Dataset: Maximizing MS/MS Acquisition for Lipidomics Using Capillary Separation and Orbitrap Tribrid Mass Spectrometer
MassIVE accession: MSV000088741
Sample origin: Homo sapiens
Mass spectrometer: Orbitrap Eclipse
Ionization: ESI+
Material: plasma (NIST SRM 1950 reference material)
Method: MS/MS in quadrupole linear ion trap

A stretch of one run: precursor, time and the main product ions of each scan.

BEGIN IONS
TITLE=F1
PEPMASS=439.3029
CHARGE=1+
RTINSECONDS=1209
83.0980 15
132.9640 14
142.0121 27
212.9421 14
229.0000 25
327.0630 21
355.1640 18
379.1920 100
383.2950 93
421.3340 19
END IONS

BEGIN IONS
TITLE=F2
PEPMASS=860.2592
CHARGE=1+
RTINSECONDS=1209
81.0851 10
85.0130 11
109.0850 7
113.0240 13
123.1230 7
239.3020 14
282.2501 100
282.8101 5
441.3600 54
442.2371 45
END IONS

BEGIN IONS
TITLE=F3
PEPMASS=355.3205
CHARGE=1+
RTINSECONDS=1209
56.9580 17
66.9960 24
72.9460 77
85.0641 15
91.0191 61
95.0580 13
113.0551 21
268.7250 10
269.0981 11
284.9531 100
END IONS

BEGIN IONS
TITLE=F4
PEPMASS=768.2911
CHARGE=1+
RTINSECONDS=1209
81.1131 19
97.0700 15
123.1550 31
141.0930 13
184.0960 82
264.2171 13
268.2981 15
310.3160 97
340.3000 100
341.2450 92
END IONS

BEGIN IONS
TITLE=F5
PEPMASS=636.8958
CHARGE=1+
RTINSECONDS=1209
356.6630 23
400.9301 28
412.8060 28
428.7280 44
469.0050 25
470.8090 36
485.8430 28
512.8840 49
525.3530 40
581.1060 100
END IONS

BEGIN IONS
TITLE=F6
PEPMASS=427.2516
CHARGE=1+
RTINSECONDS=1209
71.0631 11
81.0601 3
121.1470 12
139.1221 29
149.1080 3
157.1160 3
167.0950 2
185.1570 24
203.1261 100
203.8700 3
END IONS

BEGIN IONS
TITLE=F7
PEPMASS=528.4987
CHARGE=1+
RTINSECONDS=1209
85.0920 14
85.9941 7
102.1170 100
104.1390 74
183.9850 96
416.1170 9
429.3420 5
472.2691 6
510.2760 9
510.7130 9
END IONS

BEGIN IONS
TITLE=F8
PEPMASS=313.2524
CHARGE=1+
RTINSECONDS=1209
57.0300 4
91.0340 100
99.0470 5
149.0260 45
225.0970 3
END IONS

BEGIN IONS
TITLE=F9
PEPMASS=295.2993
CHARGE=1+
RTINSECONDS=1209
57.0170 15
73.0370 22
91.0431 26
95.0790 3
109.0560 4
123.1030 3
221.1510 4
225.0011 100
226.9790 14
277.2331 7
END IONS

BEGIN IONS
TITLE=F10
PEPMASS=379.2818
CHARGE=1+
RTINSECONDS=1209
57.0070 56
81.0110 92
83.0090 64
84.9410 51
96.9890 67
109.0910 89
123.1111 86
231.9540 99
250.0371 100
319.2761 57
END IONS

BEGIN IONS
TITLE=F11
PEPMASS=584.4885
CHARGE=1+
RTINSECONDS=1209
81.0520 30
89.0860 18
115.0900 16
123.1130 100
133.0860 41
138.0831 53
315.1720 53
328.2130 17
340.4211 23
441.4020 36
END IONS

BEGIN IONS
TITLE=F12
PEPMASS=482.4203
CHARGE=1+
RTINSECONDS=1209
89.0560 21
104.1010 50
133.0891 28
184.0240 27
217.0721 38
283.2460 37
340.3770 100
341.3351 19
422.3200 52
447.3250 18
END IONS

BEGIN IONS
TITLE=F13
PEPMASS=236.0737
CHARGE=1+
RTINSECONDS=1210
56.9581 36
57.9260 13
76.9471 12
95.0311 43
104.0441 15
105.0410 12
140.9500 54
179.0291 13
180.1550 27
219.0161 100
END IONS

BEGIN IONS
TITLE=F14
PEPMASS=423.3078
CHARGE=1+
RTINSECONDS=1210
56.9510 18
71.0770 11
95.1250 13
97.0960 11
109.0900 11
311.1060 31
341.3220 7
363.2180 15
367.3181 100
405.3280 31
END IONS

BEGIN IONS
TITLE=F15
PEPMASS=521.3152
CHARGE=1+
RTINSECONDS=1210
84.9840 4
86.1010 5
103.1210 8
105.0640 15
184.0420 100
185.0070 24
299.1721 6
301.0551 4
465.3140 9
503.4060 25
END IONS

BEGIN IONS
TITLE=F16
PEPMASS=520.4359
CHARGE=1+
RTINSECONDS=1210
85.1151 3
86.0630 4
102.1070 29
104.1090 58
158.9680 3
184.0891 100
337.2650 2
383.3490 3
502.3590 15
END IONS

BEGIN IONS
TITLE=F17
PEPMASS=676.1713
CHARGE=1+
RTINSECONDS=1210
66.9451 17
81.0711 79
95.1281 89
137.1541 29
180.1960 44
198.1040 100
216.0641 27
383.8620 9
509.9500 8
551.9941 11
END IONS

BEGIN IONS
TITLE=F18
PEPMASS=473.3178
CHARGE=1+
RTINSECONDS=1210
123.1420 3
165.1150 3
202.1050 3
305.0500 13
361.2200 100
406.7801 3
413.1510 2
417.2961 57
446.4320 2
455.3440 2
END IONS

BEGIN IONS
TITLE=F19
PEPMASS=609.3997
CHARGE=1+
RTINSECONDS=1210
97.0760 3
111.0981 3
141.0670 4
151.0011 5
167.0591 65
433.4690 100
497.3390 2
553.1870 3
END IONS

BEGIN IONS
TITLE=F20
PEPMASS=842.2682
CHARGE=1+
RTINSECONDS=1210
80.9491 10
124.1191 13
125.0280 34
184.0961 42
286.2550 20
321.1710 13
556.9380 26
614.1520 100
670.2150 16
824.2311 12
END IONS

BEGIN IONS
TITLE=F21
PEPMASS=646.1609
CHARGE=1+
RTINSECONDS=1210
61.9651 2
68.9581 28
74.0151 8
83.0950 18
142.1850 11
168.1630 9
186.1260 6
490.0270 100
534.0510 32
602.1790 7
END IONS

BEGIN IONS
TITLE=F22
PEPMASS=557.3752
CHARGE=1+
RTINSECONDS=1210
334.1730 3
389.2690 6
390.2010 18
428.3240 3
443.2290 3
445.3250 37
446.2640 100
501.3120 12
501.9140 4
502.3841 79
END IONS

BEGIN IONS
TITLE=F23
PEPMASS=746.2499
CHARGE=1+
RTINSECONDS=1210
109.0820 3
184.0710 12
239.1550 100
239.7900 3
282.1820 14
456.7310 5
498.7971 2
513.8011 6
540.9791 6
622.8080 3
END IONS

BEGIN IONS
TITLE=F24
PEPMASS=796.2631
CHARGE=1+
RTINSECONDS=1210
86.1030 14
183.9580 100
201.0121 10
488.4330 9
523.1090 9
613.3260 16
613.6410 10
660.3860 7
737.5361 7
778.4720 11
END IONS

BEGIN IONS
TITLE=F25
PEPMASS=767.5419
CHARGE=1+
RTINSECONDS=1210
81.0000 3
123.0620 16
184.1070 12
185.0871 2
283.3160 13
339.9650 6
340.3080 100
340.9500 3
366.3900 6
441.1720 4
END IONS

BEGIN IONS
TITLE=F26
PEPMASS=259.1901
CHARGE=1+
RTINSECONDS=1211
109.0900 60
111.1140 55
123.0310 74
129.0520 66
135.0761 81
149.1131 100
161.1431 50
199.0241 58
203.0670 77
241.2501 54
END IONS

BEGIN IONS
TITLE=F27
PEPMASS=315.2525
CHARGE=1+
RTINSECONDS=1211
56.9891 31
81.0650 13
85.0260 13
102.0690 38
139.0340 14
140.0180 24
176.1380 17
203.1490 21
204.0291 17
216.1391 100
END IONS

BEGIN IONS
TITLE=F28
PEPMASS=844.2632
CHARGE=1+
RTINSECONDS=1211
97.1020 28
184.0960 40
266.0331 13
584.5121 15
585.3190 15
589.9821 100
590.4300 19
661.4920 16
678.4510 15
698.9220 18
END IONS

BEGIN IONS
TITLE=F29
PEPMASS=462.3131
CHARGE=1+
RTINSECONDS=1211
74.0950 19
149.0141 26
167.0100 15
279.1331 70
335.1790 42
342.9870 20
359.0230 24
361.0150 100
391.2170 14
431.0140 51
END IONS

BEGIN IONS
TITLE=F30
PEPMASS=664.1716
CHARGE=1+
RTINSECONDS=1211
112.1190 9
168.1640 100
428.8051 7
455.8670 14
469.9030 5
497.8680 13
512.8380 15
539.9171 17
621.7420 6
622.1180 9
END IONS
